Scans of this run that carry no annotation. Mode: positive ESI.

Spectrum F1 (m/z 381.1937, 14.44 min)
107.966   238, 123.042   338, 145.067   223, 149.132   184, 163.076   200, 203.032   423, 209.075   188, 216.022   184, 229.045   219, 245.081   192, 259.094   184, 311.106   238, 313.149   999, 314.144   227, 319.151   284, 379.162   380, 379.212   304, 379.250   219

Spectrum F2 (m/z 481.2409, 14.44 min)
123.040   188, 125.059   123, 137.059   186, 181.082   173, 205.043   125, 217.015   125, 237.065   133, 237.112   160, 251.071   999, 269.083   128, 293.136   139, 307.196   125, 309.165   131, 327.141   133, 343.182   157, 351.181   157, 409.175   149, 481.240   583

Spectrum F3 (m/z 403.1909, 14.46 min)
123.042   173, 131.047   169, 147.043   173, 163.108   178, 173.064   182, 177.984   169, 197.082   182, 203.063   186, 231.104   164, 235.089   311, 274.969   169, 334.118   968, 335.133   661, 354.186   182, 401.174   346, 401.243   258, 401.303   355, 403.189   999

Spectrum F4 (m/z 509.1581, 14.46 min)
87.035   106, 123.041   240, 132.986   87, 197.076   85, 226.948   89, 251.067   410, 253.109   106, 265.143   117, 281.080   999, 282.080   242, 299.093   183, 311.135   98, 461.318   108, 506.209   106, 507.132   87, 507.183   244, 507.280   225, 507.323   240

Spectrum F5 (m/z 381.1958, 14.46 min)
123.040   185, 183.060   144, 193.087   130, 201.060   113, 212.093   125, 215.037   146, 243.103   120, 249.119   146, 251.124   142, 257.086   185, 271.104   233, 313.145   946, 314.147   230, 319.169   122, 321.163   113, 379.170   348, 379.230   216, 381.192   999

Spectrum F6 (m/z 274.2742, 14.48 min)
80.950   121, 82.946   76, 172.078   381, 195.234   86, 199.991   86, 200.072   86, 202.084   426, 202.130   91, 209.081   93, 216.065   98, 216.919   101, 224.110   116, 226.085   252, 233.858   83, 247.961   121, 256.137   93, 257.082   88, 274.276   999

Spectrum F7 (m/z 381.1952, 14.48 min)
123.044   121, 135.075   83, 137.058   91, 181.078   106, 193.082   114, 195.099   120, 215.034   99, 231.104   76, 251.122   88, 257.081   273, 283.104   73, 295.143   100, 313.145   999, 338.352   90, 379.196   285, 379.253   90, 379.275   85, 381.196   377

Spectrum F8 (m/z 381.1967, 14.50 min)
123.042   197, 163.073   78, 175.040   85, 200.053   93, 203.031   96, 209.079   80, 215.070   68, 226.959   65, 229.092   105, 240.071   73, 253.113   85, 257.082   143, 271.094   113, 272.090   98, 313.144   999, 314.141   116, 379.182   106, 379.295   105

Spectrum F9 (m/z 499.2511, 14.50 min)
123.041   192, 158.963   532, 163.074   220, 226.955   999, 235.128   198, 237.108   152, 251.089   158, 251.124   145, 255.098   145, 255.114   182, 259.095   186, 269.109   148, 293.130   189, 305.131   210, 323.139   155, 497.233   581, 497.270   547, 499.248   662

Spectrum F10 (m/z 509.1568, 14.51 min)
123.039   271, 125.066   170, 177.092   170, 226.950   139, 251.069   999, 252.070   222, 265.082   481, 266.091   170, 268.104   194, 269.076   166, 277.146   145, 281.078   919, 282.086   278, 299.083   389, 354.971   142, 507.189   188, 507.268   296, 507.305   271

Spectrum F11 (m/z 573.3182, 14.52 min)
81.030   133, 125.056   286, 139.113   77, 183.100   92, 184.900   90, 242.928   92, 243.173   212, 251.120   83, 254.103   77, 298.820   103, 309.166   105, 345.243   999, 345.279   103, 349.141   170, 379.922   81, 515.453   77, 570.282   87, 571.494   100

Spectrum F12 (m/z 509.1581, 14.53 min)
154.055   127, 158.962   111, 163.068   127, 251.067   447, 252.061   259, 257.078   119, 265.083   174, 266.090   172, 267.088   137, 277.142   111, 281.078   999, 282.066   151, 282.081   177, 299.089   494, 420.959   124, 439.164   116, 445.366   111, 507.179   314

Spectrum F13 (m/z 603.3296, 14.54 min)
81.030   127, 90.974   80, 101.075   74, 123.039   69, 125.058   83, 200.949   93, 223.097   57, 243.172   347, 283.114   70, 333.139   58, 345.240   999, 346.241   235, 347.243   75, 349.142   417, 375.244   58, 571.803   62, 601.377   57, 601.519   117

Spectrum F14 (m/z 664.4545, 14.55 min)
90.975   37, 125.057   81, 226.954   95, 243.178   49, 267.114   30, 343.224   52, 345.239   181, 362.921   69, 396.181   35, 396.213   41, 403.187   41, 404.181   35, 425.221   33, 438.234   62, 510.989   32, 662.377   35, 662.440   31, 664.454   999

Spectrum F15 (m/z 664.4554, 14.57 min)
125.057   25, 158.961   22, 226.930   24, 226.951   52, 345.141   17, 345.239   75, 349.147   19, 362.923   27, 396.212   86, 438.233   51, 440.229   17, 462.887   19, 626.340   22, 633.809   15, 646.448   15, 662.341   23, 662.436   57, 664.455   999

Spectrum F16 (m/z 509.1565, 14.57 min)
226.948   370, 249.106   201, 251.070   704, 254.000   169, 265.078   424, 268.101   205, 269.079   302, 280.129   201, 281.080   999, 282.089   367, 299.089   481, 306.893   323, 442.868   270, 482.500   147, 505.233   244, 507.179   694, 507.246   230, 507.338   151

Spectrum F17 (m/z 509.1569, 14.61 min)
81.071   66, 90.978   149, 158.960   84, 251.071   513, 251.128   60, 253.072   65, 265.080   112, 267.096   106, 269.080   71, 270.090   49, 281.079   999, 282.087   90, 289.922   51, 299.089   385, 306.898   67, 422.808   51, 432.057   49, 492.133   65

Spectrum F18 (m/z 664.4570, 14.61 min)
81.031   127, 125.057   76, 137.065   73, 140.069   70, 184.886   71, 226.953   76, 243.170   97, 306.894   123, 339.130   115, 345.239   551, 346.239   66, 394.865   64, 396.213   115, 406.202   106, 538.512   174, 647.117   101, 662.452   160, 664.459   999

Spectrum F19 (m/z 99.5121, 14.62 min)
78.956   55, 78.999   232, 79.996   46, 83.998   109, 84.944   85, 88.004   447, 89.001   338, 91.984   56, 93.001   166, 97.008   999, 97.081   35, 98.005   328

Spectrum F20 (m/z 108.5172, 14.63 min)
80.939   210, 81.034   123, 81.935   99, 82.998   216, 83.931   99, 85.005   304, 86.006   713, 87.004   999, 88.004   427, 89.007   707, 93.000   216, 94.013   193, 96.009   561, 97.009   905, 98.013   836, 99.014   234

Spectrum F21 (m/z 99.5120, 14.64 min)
78.999   229, 79.996   33, 83.997   77, 84.993   38, 87.004   45, 88.004   730, 89.002   202, 93.001   27, 97.009   999, 98.006   331

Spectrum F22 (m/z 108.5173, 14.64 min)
77.999   240, 78.998   26, 81.995   23, 82.071   25, 82.997   50, 85.006   24, 86.006   42, 87.004   999, 88.003   59, 90.947   34, 93.001   25, 96.009   447, 97.009   195, 98.011   133, 99.014   25, 99.947   26, 105.016   60, 106.016   97

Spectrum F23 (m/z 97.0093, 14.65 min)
77.997   565, 78.997   127, 86.898   64, 87.004   711, 88.005   999, 89.007   123, 89.940   64, 93.003   138, 94.002   123, 97.010   744

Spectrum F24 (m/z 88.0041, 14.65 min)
77.999   999, 82.998   415, 85.005   817, 86.006   843, 88.003   558

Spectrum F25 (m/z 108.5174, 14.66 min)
77.999   198, 82.997   120, 86.006   89, 87.004   999, 88.005   44, 89.940   27, 92.003   20, 95.010   49, 96.008   391, 97.007   41, 98.014   77, 99.946   26, 105.015   50, 106.016   32

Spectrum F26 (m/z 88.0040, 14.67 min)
77.000   942, 84.000   314, 85.003   999, 88.005   799

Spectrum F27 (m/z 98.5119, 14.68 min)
77.997   83, 78.999   96, 82.999   80, 87.004   999, 88.003   261, 90.947   55, 96.009   563, 97.010   323

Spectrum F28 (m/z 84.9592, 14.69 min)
82.476   160, 84.959   999

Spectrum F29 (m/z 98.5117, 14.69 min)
77.000   20, 77.997   151, 82.998   40, 83.997   28, 86.005   49, 87.004   999, 88.004   156, 95.005   24, 96.009   654, 97.009   119

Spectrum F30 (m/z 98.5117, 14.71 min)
77.998   186, 83.000   39, 86.005   23, 87.004   999, 88.005   46, 95.011   21, 96.009   628, 97.009   109

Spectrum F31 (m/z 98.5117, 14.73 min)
77.998   156, 78.997   24, 82.995   29, 86.004   21, 87.003   999, 88.002   53, 95.010   21, 96.009   488, 97.009   53

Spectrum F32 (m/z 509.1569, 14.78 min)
243.067   35, 251.068   528, 252.068   113, 265.049   27, 265.083   192, 266.093   44, 267.096   33, 269.083   62, 270.082   27, 281.078   999, 282.082   241, 283.084   29, 299.090   183, 300.092   39, 386.107   97, 387.113   41, 395.108   33, 402.111   29

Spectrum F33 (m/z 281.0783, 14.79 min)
95.084   96, 143.024   60, 144.990   63, 155.082   58, 156.890   66, 161.092   71, 185.097   59, 192.910   73, 205.132   59, 214.060   103, 216.030   88, 216.946   63, 229.082   91, 258.087   140, 269.085   63, 272.075   106, 276.852   60, 281.080   999

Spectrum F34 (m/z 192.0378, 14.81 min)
78.998   159, 116.960   195, 128.951   896, 146.037   163, 146.964   350, 149.949   187, 149.967   175, 152.063   155, 155.082   171, 160.048   219, 161.038   183, 172.025   494, 175.001   155, 175.038   275, 183.082   167, 185.059   999, 189.056   641, 192.036   633

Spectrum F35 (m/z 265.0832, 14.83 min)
84.959   198, 128.055   212, 141.023   378, 159.035   695, 177.036   249, 182.066   239, 184.010   198, 185.060   285, 187.039   244, 195.055   262, 200.062   405, 204.959   221, 207.084   198, 213.054   414, 218.069   433, 223.077   295, 231.089   226, 265.087   999

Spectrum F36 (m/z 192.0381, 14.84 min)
128.925   164, 128.950   999, 129.952   199, 130.984   108, 146.960   254, 147.981   115, 164.982   159, 169.044   115, 169.978   139, 171.133   128, 172.025   318, 175.036   124, 176.047   201, 181.036   124, 185.064   181, 187.036   192, 189.054   473, 192.037   376

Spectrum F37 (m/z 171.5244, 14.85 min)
90.991   138, 125.962   136, 130.008   451, 130.969   228, 132.004   312, 135.961   130, 141.951   133, 148.976   513, 150.015   999, 154.970   152, 155.976   171, 159.038   152, 159.974   182, 160.018   364, 160.048   242, 161.035   204, 162.031   125, 168.042   391

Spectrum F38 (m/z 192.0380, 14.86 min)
112.956   96, 113.962   158, 123.965   175, 128.951   999, 132.053   96, 137.961   100, 143.029   102, 146.958   200, 147.026   132, 164.983   185, 167.953   121, 174.872   96, 175.038   151, 181.035   258, 185.060   170, 189.056   162, 190.046   107, 192.037   411

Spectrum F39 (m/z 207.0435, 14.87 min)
84.959   999, 95.086   168, 118.967   211, 125.986   382, 128.948   184, 144.000   480, 146.965   178, 150.133   188, 172.040   228, 180.058   298, 181.147   218, 191.062   201, 196.037   231, 196.060   184, 199.052   171, 200.045   251, 205.048   158, 207.043   566

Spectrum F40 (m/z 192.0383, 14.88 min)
128.950   999, 131.973   215, 146.959   512, 147.043   162, 159.042   132, 160.018   241, 164.990   132, 170.971   130, 171.041   255, 172.029   351, 177.043   209, 178.059   204, 180.034   228, 181.034   364, 185.057   329, 187.075   127, 189.053   233, 192.038   448

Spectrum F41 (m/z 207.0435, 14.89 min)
84.960   999, 113.964   331, 125.986   302, 128.951   643, 130.963   380, 132.876   214, 141.983   346, 143.995   258, 146.961   210, 172.052   263, 185.059   278, 187.032   336, 196.042   205, 197.033   268, 200.045   385, 201.974   210, 202.025   317, 207.043   517

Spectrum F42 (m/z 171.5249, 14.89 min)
80.993   299, 84.960   323, 90.903   180, 90.947   201, 97.968   225, 112.957   295, 130.009   266, 131.929   581, 131.975   364, 132.006   544, 148.013   401, 150.011   999, 155.086   270, 159.041   385, 160.020   348, 168.031   197, 169.020   315, 169.053   217

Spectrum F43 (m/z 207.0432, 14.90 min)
84.960   999, 109.100   244, 121.058   231, 123.116   390, 125.986   774, 128.063   244, 128.950   737, 141.983   244, 143.995   262, 147.119   274, 150.137   536, 158.034   414, 162.008   286, 169.968   250, 174.040   384, 184.940   244, 205.199   274, 207.047   957

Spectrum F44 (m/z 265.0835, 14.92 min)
117.967   241, 134.065   212, 152.030   224, 159.035   362, 161.144   218, 167.088   258, 173.042   212, 176.970   264, 177.048   333, 182.072   373, 195.054   430, 200.033   287, 201.026   241, 211.072   241, 213.053   999, 219.076   500, 240.998   258, 246.862   276

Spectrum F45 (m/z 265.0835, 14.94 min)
134.059   294, 159.045   157, 176.849   197, 177.044   197, 182.044   201, 206.218   165, 213.052   362, 214.931   238, 217.053   153, 218.068   246, 229.055   153, 236.081   193, 236.917   193, 241.903   181, 242.919   169, 243.071   238, 253.879   254, 265.087   999

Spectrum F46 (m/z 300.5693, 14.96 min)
147.042   148, 175.039   587, 176.040   166, 185.061   199, 213.055   999, 214.060   161, 228.080   246, 229.083   466, 231.099   430, 243.062   194, 243.098   224, 275.059   288, 280.057   211, 281.071   421, 286.018   145, 287.064   225, 289.061   155, 290.080   262

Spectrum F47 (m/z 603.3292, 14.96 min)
81.031   53, 125.057   46, 183.094   47, 185.060   62, 213.055   219, 214.057   38, 228.079   73, 229.082   64, 243.064   41, 243.171   279, 244.170   33, 281.081   84, 285.041   28, 345.239   999, 346.244   189, 349.141   297, 386.108   61, 491.143   77

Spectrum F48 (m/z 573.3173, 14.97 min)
79.053   24, 81.030   59, 121.101   25, 125.057   56, 183.097   34, 185.062   32, 213.057   77, 243.172   257, 244.177   29, 327.164   32, 343.024   25, 345.240   999, 346.022   31, 346.245   221, 347.019   33, 349.139   264, 361.044   28, 363.051   40

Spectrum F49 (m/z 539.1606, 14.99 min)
213.057   28, 258.086   27, 281.078   999, 282.081   170, 283.086   25, 299.087   148, 331.048   22, 349.062   25

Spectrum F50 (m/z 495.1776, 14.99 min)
159.040   42, 185.060   131, 213.054   138, 229.088   110, 243.066   92, 251.068   584, 252.072   44, 265.083   999, 266.090   177, 267.099   602, 268.102   113, 269.080   90, 285.110   90, 378.101   102, 379.101   49, 385.086   72, 387.112   55, 394.101   83

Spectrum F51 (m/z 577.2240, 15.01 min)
125.057   28, 213.057   71, 229.085   28, 243.061   24, 243.173   44, 244.173   38, 251.069   40, 345.241   177, 346.016   43, 346.243   233, 347.021   23, 347.250   41, 349.140   999, 350.144   267

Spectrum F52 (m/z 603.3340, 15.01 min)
81.030   57, 125.056   95, 183.097   37, 187.037   22, 213.054   245, 228.078   75, 229.086   55, 243.068   31, 243.169   138, 244.177   32, 281.078   73, 299.088   24, 345.239   999, 346.243   202, 347.245   23, 349.141   298, 374.006   36, 491.142   47

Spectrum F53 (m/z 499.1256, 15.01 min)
182.074   199, 185.060   235, 189.052   196, 205.050   181, 213.056   719, 227.070   318, 229.049   593, 229.084   465, 243.066   369, 244.071   234, 251.065   258, 252.068   218, 259.094   999, 267.103   303, 268.098   387, 385.092   800, 386.094   280, 394.097   560

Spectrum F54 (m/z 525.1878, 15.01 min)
95.083   38, 184.049   39, 185.063   52, 213.053   66, 228.040   36, 229.085   67, 243.064   129, 265.083   999, 266.084   158, 267.100   466, 268.099   75, 281.078   909, 282.082   167, 285.110   64, 299.088   147, 371.109   53, 402.120   35, 408.117   44

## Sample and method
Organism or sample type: Citrus sinensis
Instrument: maXis 4G
Preparation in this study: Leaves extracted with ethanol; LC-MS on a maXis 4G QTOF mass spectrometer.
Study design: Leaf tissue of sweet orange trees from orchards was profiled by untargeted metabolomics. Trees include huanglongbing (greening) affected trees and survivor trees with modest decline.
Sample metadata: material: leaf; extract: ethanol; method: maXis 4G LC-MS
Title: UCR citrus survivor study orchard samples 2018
